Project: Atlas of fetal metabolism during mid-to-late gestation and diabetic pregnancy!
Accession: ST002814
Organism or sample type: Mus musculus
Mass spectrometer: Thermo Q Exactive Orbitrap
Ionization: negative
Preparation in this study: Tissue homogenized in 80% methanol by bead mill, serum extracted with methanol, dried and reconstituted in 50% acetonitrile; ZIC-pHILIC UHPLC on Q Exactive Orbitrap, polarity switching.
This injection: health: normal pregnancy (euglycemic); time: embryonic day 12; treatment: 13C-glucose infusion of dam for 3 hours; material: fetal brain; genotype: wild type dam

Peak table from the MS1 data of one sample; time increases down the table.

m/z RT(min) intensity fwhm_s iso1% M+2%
380.0209 9.28 2.0e5 16 - -
146.0078 9.28 1.4e5 19 - -
319.0420 9.28 1.2e5 32 21 19
348.0238 9.28 9.7e4 16 - -
134.9860 9.28 4.9e4 48 - -
236.9865 9.28 4.2e4 41 - -
94.9909 9.28 3.9e4 98 - -
461.0336 9.28 3.3e4 13 - -
246.9668 9.28 3.0e4 19 - -
206.9344 9.28 2.9e4 35 - -
289.1141 9.34 1.7e5 16 31 -
242.0327 9.34 1.6e5 29 - -
422.0241 9.34 1.5e5 13 - -
322.9828 9.34 1.0e5 13 - -
535.0343 9.34 9.8e4 19 - -
368.9983 9.34 9.8e4 19 - -
182.0113 9.34 8.4e4 22 - -
190.9500 9.34 8.1e4 19 - -
346.9460 9.34 6.7e4 22 - -
326.9719 9.34 6.2e4 13 - -
328.9355 9.34 5.2e4 16 - -
135.0691 9.34 4.7e4 48 - -
426.9117 9.34 3.0e4 13 - -
152.9254 9.34 2.7e4 71 - -
415.0345 9.39 2.6e5 19 13 -
184.0000 9.39 1.7e5 19 - -
283.0223 9.39 8.2e4 22 - -
285.0290 9.39 7.9e4 16 - -
283.5240 9.39 7.8e4 16 43 -
587.0267 9.39 6.3e4 13 - -
181.0127 9.39 6.1e4 22 - -
120.5117 9.39 5.9e4 19 - -
228.9952 9.39 5.8e4 16 - -
685.0036 9.39 5.4e4 13 - -
522.0378 9.39 5.1e4 19 - -
152.9632 9.39 4.7e4 13 - -
207.0031 9.39 4.2e4 29 - -
258.9764 9.39 4.0e4 13 - -
391.0241 9.39 3.9e4 22 - -
226.0013 9.39 3.6e4 25 - -
390.9528 9.39 3.4e4 29 - -
207.0050 9.39 3.3e4 32 - -
196.0110 9.39 3.2e4 16 - -
374.0018 9.39 3.0e4 16 - -
576.0810 9.39 2.9e4 13 - -
392.9896 9.45 1.3e5 16 - -
183.0029 9.45 1.1e5 25 - -
196.0199 9.45 9.5e4 19 - -
425.0783 9.45 7.7e4 16 - -
723.9079 9.45 7.3e4 29 - -
195.9592 9.45 6.6e4 22 - -
184.9664 9.45 5.7e4 88 - -
491.0441 9.45 5.2e4 13 - -
294.0457 9.45 4.3e4 26 - -
97.4907 9.45 4.2e4 22 - -
153.9841 9.45 3.6e4 19 - -
284.5272 9.45 3.4e4 16 - -
701.9391 9.45 2.5e4 13 - -
205.1584 9.45 2.0e4 178 - -
156.1013 9.45 1.8e4 116 - -
316.0130 9.50 1.8e5 38 - -
79.9554 9.50 1.3e5 22 - -
139.0132 9.50 1.3e5 25 - -
176.0184 9.50 1.2e5 22 - -
135.0445 9.50 9.8e4 29 - -
371.9445 9.50 7.1e4 16 - -
207.0449 9.50 4.4e4 32 - -
196.9897 9.50 4.4e4 19 - -
505.8726 9.50 3.6e4 25 - -
312.4624 9.50 3.6e4 29 - -
314.0769 9.50 3.5e4 29 - -
106.9791 9.50 3.4e4 16 - -
149.9850 9.50 3.3e4 16 - -
219.9767 9.50 3.2e4 16 - -
369.9554 9.50 2.9e4 19 - -
152.9346 9.50 2.7e4 16 - -
353.9342 9.50 2.6e4 16 - -
156.0650 9.50 1.8e4 75 - -
530.9647 9.55 2.5e5 19 34 -
241.0105 9.55 1.4e5 19 - -
158.9234 9.55 1.1e5 19 - -
182.9373 9.55 1.0e5 15 - -
135.0120 9.55 1.0e5 15 - -
195.9810 9.55 7.7e4 19 - -
195.9624 9.55 7.3e4 12 - -
429.0296 9.55 7.3e4 19 38 -
536.0667 9.55 6.9e4 19 - -
392.9015 9.55 6.5e4 19 - -
135.0336 9.55 6.3e4 32 - -
134.9595 9.55 5.8e4 39 - -
264.9737 9.55 4.8e4 19 - -
431.0374 9.55 4.8e4 22 - -
519.4771 9.55 4.8e4 22 - -
104.0336 9.55 4.7e4 22 - -
206.9825 9.55 4.1e4 12 - -
559.9047 9.55 3.9e4 22 - -
323.0271 9.55 3.9e4 19 - -
272.4794 9.55 3.6e4 16 - -
184.9337 9.55 3.4e4 29 - -
830.4429 9.55 3.4e4 16 72 -
